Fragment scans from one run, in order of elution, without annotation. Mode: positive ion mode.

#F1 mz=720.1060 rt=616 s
MAJOR, >20%: 117.0799; 432.2318; 438.2518; 439.2455; 447.2536; 519.2910; 673.0649; 679.4033; 716.4136; 716.7460

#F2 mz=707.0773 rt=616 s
MAJOR, >20%: 707.0775 | MINOR, <5%: 117.0778; 389.2127; 410.2209; 424.2280; 449.2236; 497.2726; 658.0481; 658.3775; 659.0527

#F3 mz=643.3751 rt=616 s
MAJOR, >20%: 643.3752 | MINOR, <5%: 115.0626; 117.0799; 431.2399; 433.2363; 447.2506; 467.2608; 491.2643; 505.2878; 563.3227

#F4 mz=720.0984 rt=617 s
MAJOR, >20%: 409.2292; 432.2343; 447.2507; 461.2489; 519.2837; 563.3249; 679.4000; 716.4077; 716.7421; 717.0751

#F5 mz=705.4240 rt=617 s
MAJOR, >20%: 380.2050; 439.2368; 447.2534; 468.2551; 505.2856; 658.0483; 658.3848; 658.7130; 679.3878; 702.4043

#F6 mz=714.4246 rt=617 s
MAJOR, >20%: 374.1939; 403.2148; 409.7351; 432.2296; 435.2231; 461.2433; 490.2633; 658.0490; 658.3804; 692.4020

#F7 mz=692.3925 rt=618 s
MAJOR, >20%: 692.3909 | MINOR, <5%: 117.0770; 447.2438; 463.2365; 533.2882; 563.3162; 621.3470; 643.3667; 643.6938; 644.0316

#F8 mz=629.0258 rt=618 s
MAJOR, >20%: 629.0247 | MINOR, <5%: 108.0728; 175.1133; 380.2068; 409.7261; 447.2457; 467.2566; 505.2807; 563.3171; 621.3512

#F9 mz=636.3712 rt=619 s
MAJOR, >20%: 351.1892; 375.1922; 380.2019; 389.2091; 402.2142; 431.2303; 431.7348; 447.2408; 460.2490; 467.2587

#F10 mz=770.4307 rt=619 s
MAJOR, >20%: 770.4319 | MODERATE, 5-20%: 721.4092; 721.7374; 722.0732 | MINOR, <5%: 366.1853; 453.2417; 533.2906; 548.2916; 707.0671; 722.3980

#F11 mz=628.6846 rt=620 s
MAJOR, >20%: 628.6842 | MINOR, <5%: 313.1621; 331.1702; 380.1969; 389.2020; 447.2399; 467.2527; 496.2674; 505.2714; 621.3467

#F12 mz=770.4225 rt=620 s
MAJOR, >20%: 770.4236 | MODERATE, 5-20%: 721.7306 | MINOR, <5%: 405.1935; 439.2209; 562.3064; 692.0491; 707.7226; 721.4021; 722.0630; 722.3995

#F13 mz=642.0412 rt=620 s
MAJOR, >20%: 375.1878; 389.2030; 431.2278; 433.2273; 438.2357; 447.2396; 467.7506; 505.2794; 563.3106; 607.3293

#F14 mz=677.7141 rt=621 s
MAJOR, >20%: 677.7132 | MINOR, <5%: 371.2009; 380.1980; 395.2095; 438.2303; 447.2451; 467.2531; 674.8579; 675.3683; 675.6169

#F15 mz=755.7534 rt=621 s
MAJOR, >20%: 755.7530 | MODERATE, 5-20%: 707.0622; 707.3945 | MINOR, <5%: 431.2224; 468.2459; 475.2509; 533.2795; 706.7213; 707.7278; 711.3814

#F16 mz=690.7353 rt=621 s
MAJOR, >20%: 389.2090; 446.2332; 447.2414; 475.2533; 496.2704; 505.2766; 563.3129; 621.3458; 643.3568; 644.0306

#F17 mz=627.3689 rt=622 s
MAJOR, >20%: 331.1711; 380.2025; 389.2069; 409.2186; 438.2351; 447.2414; 496.2729; 505.2759; 563.3110; 621.3448

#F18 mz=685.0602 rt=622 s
MAJOR, >20%: 117.0767; 186.1027; 389.2046; 409.2177; 417.2181; 447.2386; 504.2697; 505.2751; 628.6836; 629.0195

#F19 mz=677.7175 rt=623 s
MAJOR, >20%: 677.7167 | MINOR, <5%: 389.2063; 424.2216; 438.2372; 447.2440; 482.2646; 563.3123; 629.0170; 629.3541; 651.3584

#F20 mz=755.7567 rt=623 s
MAJOR, >20%: 755.7569 | MINOR, <5%: 117.0763; 375.1884; 381.1915; 439.2279; 490.2625; 541.2932; 692.3933; 707.0628; 707.3959

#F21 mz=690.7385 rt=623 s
MAJOR, >20%: 117.0766; 191.1064; 389.2056; 417.2181; 438.2381; 447.2430; 505.2764; 521.2733; 621.3478; 679.3895

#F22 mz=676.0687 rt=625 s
MAJOR, >20%: 389.2096; 419.2174; 438.2400; 447.2469; 482.2619; 505.2807; 563.3194; 621.3515; 628.6910; 629.0278

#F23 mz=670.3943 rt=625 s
MAJOR, >20%: 380.2064; 389.2102; 395.2107; 419.2177; 424.2261; 424.7292; 438.2436; 453.7502; 467.2579; 511.2798

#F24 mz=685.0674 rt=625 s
MAJOR, >20%: 388.1974; 417.2210; 446.2365; 447.2467; 467.2597; 475.2528; 628.6948; 629.0282; 662.7117; 663.0404

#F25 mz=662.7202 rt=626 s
MAJOR, >20%: 662.7173 | MINOR, <5%: 108.0746; 115.0639; 117.0776; 371.2050; 375.1994; 380.7097; 389.2108; 402.2151; 447.2508

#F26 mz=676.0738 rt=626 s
MAJOR, >20%: 389.2133; 395.2118; 424.2286; 447.2472; 453.2486; 482.2626; 505.2889; 621.3584; 628.6976; 629.0319

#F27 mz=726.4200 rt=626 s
MAJOR, >20%: 726.4204 | MINOR, <5%: 186.1028; 439.2344; 482.2707; 598.3321; 623.3422; 677.3945; 677.7258; 678.0651; 678.3939

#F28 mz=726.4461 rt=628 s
MAJOR, >20%: 726.4459 | MINOR, <5%: 263.1692; 439.2509; 446.2605; 447.2618; 511.3002; 677.4194; 677.7464; 678.0798; 678.4147

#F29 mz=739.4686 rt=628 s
MAJOR, >20%: 371.2148; 447.2686; 461.2624; 563.3425; 607.3674; 692.4228; 692.7526; 735.7710; 736.1105; 736.4402

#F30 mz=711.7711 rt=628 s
MAJOR, >20%: 711.7710 | MODERATE, 5-20%: 663.0762; 663.4110 | MINOR, <5%: 117.0843; 438.2618; 662.7477; 663.7419; 664.0724; 692.4243; 695.4100

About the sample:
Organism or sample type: Mus musculus
Instrument: maXis
This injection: treatment stage: Post-treatment; time: day after treatment: d10; material: feces; treatment: drinking water only (control); method: C18 reverse phase, positive ESI LC-MS/MS
Keywords: Metabolomics
Accession: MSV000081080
